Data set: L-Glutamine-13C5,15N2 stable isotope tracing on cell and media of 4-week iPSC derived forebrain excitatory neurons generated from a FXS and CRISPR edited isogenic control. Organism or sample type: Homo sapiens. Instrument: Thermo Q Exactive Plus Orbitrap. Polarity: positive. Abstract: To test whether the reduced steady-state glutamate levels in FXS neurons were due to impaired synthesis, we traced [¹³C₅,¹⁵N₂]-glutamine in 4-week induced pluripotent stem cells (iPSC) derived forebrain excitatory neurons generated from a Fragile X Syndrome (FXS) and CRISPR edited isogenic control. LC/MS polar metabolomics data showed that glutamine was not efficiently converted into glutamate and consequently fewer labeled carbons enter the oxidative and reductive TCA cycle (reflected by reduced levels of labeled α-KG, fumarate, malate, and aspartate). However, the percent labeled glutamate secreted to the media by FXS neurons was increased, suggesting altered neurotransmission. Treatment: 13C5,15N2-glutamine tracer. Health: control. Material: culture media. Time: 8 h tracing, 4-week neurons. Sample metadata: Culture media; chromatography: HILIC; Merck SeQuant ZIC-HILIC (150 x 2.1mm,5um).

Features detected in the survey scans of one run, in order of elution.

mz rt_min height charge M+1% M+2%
313.176 6.39 6.7e4 - - -
206.129 6.39 5.4e4 - - -
170.129 6.39 5.4e4 - - -
212.212 6.39 4.7e4 - - -
306.081 6.41 3.2e5 - - -
116.066 6.41 1.9e5 - - -
266.080 6.41 7.7e4 - - -
307.078 6.41 7.1e4 - - -
78.956 6.41 6.6e4 - - -
284.961 6.41 5.0e4 - - -
209.165 6.41 4.4e4 - - -
134.081 6.41 4.3e4 - - -
186.961 6.41 3.9e4 - - -
144.982 6.43 6.7e5 - - -
319.114 6.43 2.5e5 - - -
113.035 6.43 2.1e5 - - -
71.063 6.43 1.9e5 - - -
322.055 6.43 1.6e5 - - -
116.079 6.43 1.4e5 - - -
364.171 6.43 1.4e5 - - -
383.217 6.43 5.8e4 - - -
112.040 6.43 4.9e4 - - -
150.113 6.43 4.3e4 - - -
119.084 6.46 2.0e5 - - -
121.081 6.46 1.1e5 - - -
160.097 6.46 8.0e4 - - -
116.057 6.46 6.3e4 - - -
176.092 6.46 6.3e4 - - -
140.107 6.46 5.9e4 - - -
326.280 6.46 5.5e4 - - -
104.037 6.46 4.8e4 - - -
269.099 6.46 4.5e4 - - -
162.076 6.48 1.1e5 - - -
95.024 6.48 7.1e4 - - -
436.342 6.48 6.0e4 - - -
179.093 6.48 5.9e4 - - -
97.076 6.51 5.0e5 - - -
115.087 6.51 4.9e5 1 8 -
112.087 6.51 4.0e5 - - -
113.071 6.51 3.5e5 - - -
165.051 6.51 9.5e4 - - -
101.060 6.51 7.5e4 - - -
400.887 6.51 5.6e4 - - -
156.150 6.51 5.6e4 - - -
96.081 6.53 4.9e5 - - -
160.035 6.53 2.6e5 - - -
198.124 6.53 1.3e5 - - -
182.092 6.53 1.2e5 - - -
200.027 6.53 1.0e5 - - -
163.112 6.53 8.2e4 - - -
165.068 6.53 7.4e4 - - -
213.160 6.53 7.2e4 - - -
220.925 6.53 6.6e4 - - -
116.067 6.56 5.1e5 - - -
337.179 6.56 2.6e5 1 23 -
73.070 6.56 1.5e5 - - -
182.165 6.56 1.4e5 - - -
112.112 6.56 1.3e5 - - -
123.092 6.56 1.3e5 - - -
327.158 6.56 1.1e5 - - -
302.196 6.56 6.2e4 - - -
342.196 6.56 6.1e4 - - -
154.990 6.56 6.1e4 - - -
140.071 6.56 6.1e4 - - -
203.103 6.56 6.0e4 - - -
241.184 6.56 5.7e4 - - -
120.084 6.58 7.0e5 - - -
116.075 6.58 4.2e5 - - -
75.076 6.58 2.6e5 - - -
293.171 6.58 2.5e5 - - -
101.071 6.58 1.6e5 - - -
159.149 6.58 1.1e5 - - -
363.090 6.58 1.1e5 - - -
116.082 6.58 9.6e4 - - -
174.113 6.58 4.6e4 - - -
157.097 6.60 6.4e5 1 10 12
252.049 6.60 1.8e5 - - -
116.111 6.60 1.0e5 - - -
193.095 6.60 7.8e4 - - -
163.054 6.60 6.6e4 - - -
115.070 6.60 5.9e4 - - -
178.086 6.60 4.7e4 - - -
277.062 6.60 4.4e4 - - -
116.074 6.63 4.8e5 - - -
116.080 6.63 1.5e5 - - -
137.082 6.63 1.2e5 - - -
147.169 6.63 8.7e4 - - -
175.119 6.63 7.4e4 - - -
212.212 6.63 6.9e4 - - -
191.180 6.63 6.1e4 - - -
159.157 6.63 3.9e4 - - -
91.055 6.65 6.1e5 - - -
260.072 6.65 2.7e5 - - -
365.105 6.65 1.9e5 - - -
223.108 6.65 1.8e5 - - -
582.273 6.65 1.6e5 - - -
242.019 6.65 1.6e5 - - -
437.133 6.65 1.3e5 - - -
445.165 6.65 1.0e5 - - -
204.063 6.65 8.6e4 - - -
137.060 6.65 7.0e4 - - -
107.049 6.65 5.8e4 - - -
190.144 6.65 5.5e4 - - -
201.160 6.65 5.3e4 - - -
237.164 6.65 5.2e4 - - -
109.065 6.65 3.8e4 - - -
244.098 6.68 5.6e5 - - -
142.096 6.68 4.1e5 - - -
241.155 6.68 2.3e5 - - -
121.065 6.68 1.5e5 - - -
105.045 6.68 1.3e5 - - -
183.079 6.68 1.3e5 - - -
455.185 6.68 1.0e5 - - -
160.076 6.68 9.1e4 - - -
405.199 6.68 8.3e4 - - -
153.041 6.68 7.6e4 - - -
81.018 6.68 7.6e4 - - -
187.098 6.68 6.8e4 - - -
261.121 6.68 6.7e4 - - -
84.056 6.68 6.2e4 - - -
407.106 6.68 5.7e4 - - -
186.961 6.68 5.4e4 - - -
206.081 6.68 5.3e4 - - -
108.069 6.68 4.1e4 - - -
285.083 6.68 3.9e4 - - -
171.075 6.70 4.2e5 - - -
118.065 6.70 3.4e5 - - -
73.077 6.70 2.9e5 - - -
95.050 6.70 2.7e5 - - -
129.064 6.70 1.7e5 - - -
429.101 6.70 1.6e5 - - -
232.065 6.70 1.2e5 - - -
164.071 6.70 1.1e5 - - -
132.081 6.70 7.9e4 - - -
172.170 6.70 7.7e4 - - -
284.036 6.70 6.6e4 - - -
271.143 6.70 5.5e4 - - -
267.072 6.70 5.4e4 - - -
451.082 6.70 4.3e4 - - -
193.170 6.70 3.8e4 - - -
600.283 6.72 1.5e5 - - -
97.992 6.72 1.3e5 - - -
286.104 6.72 1.0e5 - - -
155.154 6.72 9.0e4 - - -
307.065 6.72 8.2e4 - - -
108.081 6.72 8.0e4 - - -
275.103 6.72 6.6e4 - - -
215.158 6.72 6.6e4 - - -
155.107 6.72 6.4e4 - - -
170.092 6.72 5.5e4 - - -
208.097 6.72 4.7e4 - - -
426.151 6.72 3.9e4 - - -
101.108 6.75 2.3e5 - - -
264.001 6.75 8.9e4 - - -
285.070 6.75 8.7e4 - - -
184.085 6.75 8.0e4 - - -
84.064 6.75 5.3e4 - - -
209.139 6.75 4.3e4 - - -
248.027 6.77 2.5e5 - - -
277.083 6.77 2.2e5 - - -
124.041 6.77 1.2e5 - - -
128.082 6.77 1.2e5 - - -
300.159 6.77 1.1e5 - - -
293.057 6.77 7.7e4 - - -
128.144 6.77 5.9e4 - - -
126.128 6.77 5.8e4 - - -
310.216 6.77 5.5e4 - - -
288.019 6.77 4.6e4 - - -
209.165 6.77 3.7e4 - - -
136.112 6.80 8.4e4 - - -
124.112 6.80 7.3e4 - - -
417.376 6.80 6.8e4 - - -
124.044 6.80 4.3e4 - - -
158.165 6.82 1.3e5 - - -
119.086 6.82 9.4e4 - - -
122.007 6.82 6.5e4 - - -
143.118 6.82 5.1e4 - - -
149.096 6.82 4.3e4 - - -
105.045 6.84 1.2e5 - - -
309.227 6.84 4.6e4 - - -
231.134 6.84 3.9e4 - - -
134.081 6.84 3.4e4 - - -
229.155 6.87 4.4e5 1 14 -
139.018 6.87 4.0e5 - - -
153.139 6.87 1.7e5 - - -
180.045 6.87 9.3e4 - - -
187.144 6.87 7.3e4 - - -
164.930 6.87 7.1e4 - - -
160.901 6.87 4.8e4 - - -
200.237 6.87 3.7e4 - - -
162.118 6.89 3.1e5 - - -
144.928 6.89 3.0e5 - - -
120.973 6.89 7.0e4 - - -
212.033 6.89 7.0e4 - - -
135.117 6.89 5.3e4 - - -
296.051 6.89 4.7e4 - - -
150.091 6.89 4.5e4 - - -
226.180 6.89 4.4e4 - - -
286.237 6.89 4.4e4 - - -
254.175 6.89 4.4e4 - - -
